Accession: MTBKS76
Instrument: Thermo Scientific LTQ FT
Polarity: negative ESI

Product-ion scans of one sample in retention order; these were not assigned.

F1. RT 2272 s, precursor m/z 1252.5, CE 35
(870.3,149)
(871.3,59)
(900.3,77)
(901.3,42)
(1032.3,999)
(1033.3,406)

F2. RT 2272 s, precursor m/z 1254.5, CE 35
(870.3,85)
(871.5,47)
(900.3,72)
(1032.3,999)
(1033.3,476)
(1034.3,114)

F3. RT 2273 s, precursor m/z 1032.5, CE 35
(576.3,120)
(577.4,41)
(672.1,146)
(673.1,58)
(738.2,190)
(739.3,93)
(870.3,999)
(871.4,564)
(900.3,781)
(901.3,388)

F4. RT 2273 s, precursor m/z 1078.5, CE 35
(1032.2,999)

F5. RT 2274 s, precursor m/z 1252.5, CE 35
(870.3,115)
(871.3,47)
(900.3,91)
(901.4,45)
(1032.2,999)
(1033.3,383)

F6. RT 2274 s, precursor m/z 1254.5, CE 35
(870.3,99)
(871.4,44)
(900.3,67)
(901.4,42)
(1032.3,999)
(1033.3,438)
(1034.3,104)

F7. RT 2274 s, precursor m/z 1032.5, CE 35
(576.2,103)
(577.4,51)
(672.1,145)
(673.3,70)
(738.3,190)
(739.3,115)
(870.3,999)
(871.4,619)
(900.3,631)
(901.3,434)

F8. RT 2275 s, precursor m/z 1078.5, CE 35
(1032.3,999)

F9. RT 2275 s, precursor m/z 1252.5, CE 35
(870.4,117)
(871.4,53)
(900.3,81)
(1032.3,999)
(1033.4,383)

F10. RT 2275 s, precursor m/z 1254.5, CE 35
(870.4,86)
(871.3,46)
(900.3,67)
(901.3,40)
(1032.3,999)
(1033.3,414)
(1034.3,91)

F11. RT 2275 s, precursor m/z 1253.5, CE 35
(870.3,101)
(900.3,65)
(1032.2,999)
(1033.3,337)
(1034.3,72)

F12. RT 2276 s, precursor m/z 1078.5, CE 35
(1032.2,999)

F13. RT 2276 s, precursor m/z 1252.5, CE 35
(870.4,116)
(871.5,43)
(900.3,77)
(1032.3,999)
(1033.3,422)

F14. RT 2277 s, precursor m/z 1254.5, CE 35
(870.4,77)
(871.3,46)
(900.4,69)
(1032.2,999)
(1033.3,405)
(1034.3,92)

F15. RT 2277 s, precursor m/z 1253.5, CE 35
(870.3,108)
(900.4,74)
(1032.3,999)
(1033.3,290)
(1034.3,78)

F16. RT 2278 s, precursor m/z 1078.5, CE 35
(1032.2,999)

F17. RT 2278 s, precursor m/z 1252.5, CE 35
(870.3,117)
(900.2,72)
(1032.3,999)
(1033.3,374)

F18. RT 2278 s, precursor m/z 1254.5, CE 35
(870.4,94)
(871.4,44)
(900.3,62)
(1032.3,999)
(1033.3,398)
(1034.3,102)

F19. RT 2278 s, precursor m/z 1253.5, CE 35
(870.3,109)
(900.4,87)
(1032.3,999)
(1033.3,349)
(1034.3,74)

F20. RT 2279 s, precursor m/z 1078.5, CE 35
(1032.3,999)

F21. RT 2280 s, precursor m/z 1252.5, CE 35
(870.3,110)
(871.4,53)
(900.3,94)
(1032.3,999)
(1033.3,431)

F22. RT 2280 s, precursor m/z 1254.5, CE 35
(870.3,93)
(900.4,79)
(1032.2,999)
(1033.3,383)
(1034.3,104)

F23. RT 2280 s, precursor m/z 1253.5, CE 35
(870.4,101)
(900.3,69)
(1032.3,999)
(1033.3,329)
(1034.4,62)

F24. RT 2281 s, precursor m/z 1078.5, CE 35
(1032.2,999)

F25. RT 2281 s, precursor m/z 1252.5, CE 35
(870.3,120)
(871.5,44)
(900.3,83)
(901.4,42)
(1032.3,999)
(1033.3,432)

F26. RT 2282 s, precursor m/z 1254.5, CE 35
(870.3,89)
(871.4,45)
(900.3,76)
(1032.3,999)
(1033.3,445)
(1034.3,104)

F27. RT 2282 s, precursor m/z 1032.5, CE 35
(576.3,141)
(577.4,62)
(672.1,161)
(673.2,117)
(738.2,228)
(739.3,168)
(870.3,999)
(871.4,884)
(900.3,793)
(901.4,639)

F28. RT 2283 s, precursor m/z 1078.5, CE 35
(1032.3,999)

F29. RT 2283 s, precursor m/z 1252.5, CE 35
(870.3,101)
(900.3,90)
(1032.3,999)
(1033.3,377)

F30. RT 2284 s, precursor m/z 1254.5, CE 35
(870.3,84)
(871.4,40)
(900.3,66)
(1032.3,999)
(1033.3,431)
(1034.3,104)

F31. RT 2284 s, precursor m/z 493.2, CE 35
(447.1,999)
(448.1,171)

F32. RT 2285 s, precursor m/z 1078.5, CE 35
(1032.2,999)

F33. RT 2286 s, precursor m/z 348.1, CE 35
(206.9,999)
(208.0,58)
(290.8,263)
(304.0,952)
(305.0,68)

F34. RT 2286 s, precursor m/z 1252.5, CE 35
(870.3,116)
(871.3,61)
(900.3,127)
(1030.3,76)
(1031.8,236)
(1032.4,999)
(1033.4,565)

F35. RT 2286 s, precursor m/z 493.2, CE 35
(404.0,43)
(447.1,999)
(448.1,215)

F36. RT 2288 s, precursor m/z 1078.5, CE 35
(1030.3,82)
(1032.2,999)

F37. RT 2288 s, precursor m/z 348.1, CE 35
(207.0,966)
(290.9,245)
(304.0,999)
(305.0,47)

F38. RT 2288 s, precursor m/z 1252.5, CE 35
(870.4,83)
(871.4,57)
(900.3,105)
(1030.3,181)
(1031.3,85)
(1032.3,999)
(1033.4,420)
(1204.0,66)

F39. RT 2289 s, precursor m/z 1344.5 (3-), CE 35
(1290.6,95)
(1291.3,101)
(1294.2,105)
(1297.2,113)
(1300.3,153)
(1301.4,103)
(1302.2,97)
(1304.3,104)
(1305.3,253)
(1306.3,257)
(1307.4,387)
(1308.2,443)
(1309.0,371)
(1310.3,172)
(1311.5,662)
(1312.3,476)
(1315.0,116)
(1316.0,165)
(1317.1,192)
(1317.9,210)
(1318.6,474)
(1320.8,92)
(1321.7,455)
(1322.5,837)
(1323.4,999)
(1326.9,99)
(1329.4,213)
(1708.5,86)

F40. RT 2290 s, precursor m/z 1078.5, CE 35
(1030.3,176)
(1031.4,128)
(1032.3,999)

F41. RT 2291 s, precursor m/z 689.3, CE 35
(425.2,120)
(587.1,999)
(588.1,318)
(641.7,48)

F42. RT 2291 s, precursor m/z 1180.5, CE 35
(1134.3,999)

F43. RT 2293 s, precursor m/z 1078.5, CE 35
(1030.3,184)
(1031.5,155)
(1032.3,999)

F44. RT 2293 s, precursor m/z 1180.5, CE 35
(1134.2,999)

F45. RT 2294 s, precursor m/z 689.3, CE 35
(425.2,95)
(587.2,999)
(588.3,237)
(641.7,106)
(671.1,46)

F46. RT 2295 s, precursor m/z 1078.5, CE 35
(1030.3,138)
(1032.2,999)

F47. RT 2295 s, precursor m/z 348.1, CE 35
(207.0,992)
(208.1,51)
(290.9,251)
(304.0,999)
(305.1,63)

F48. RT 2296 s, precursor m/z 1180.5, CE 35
(1134.2,999)

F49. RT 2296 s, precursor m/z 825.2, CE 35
(299.9,90)
(300.9,67)
(591.0,80)
(609.1,81)
(693.2,41)
(723.1,744)
(724.1,188)
(741.1,999)
(742.2,336)
(778.9,58)

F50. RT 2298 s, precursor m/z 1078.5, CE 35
(1030.2,95)
(1031.6,180)
(1032.3,999)

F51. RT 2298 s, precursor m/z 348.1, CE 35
(206.9,999)
(290.8,236)
(304.0,964)
(305.2,58)
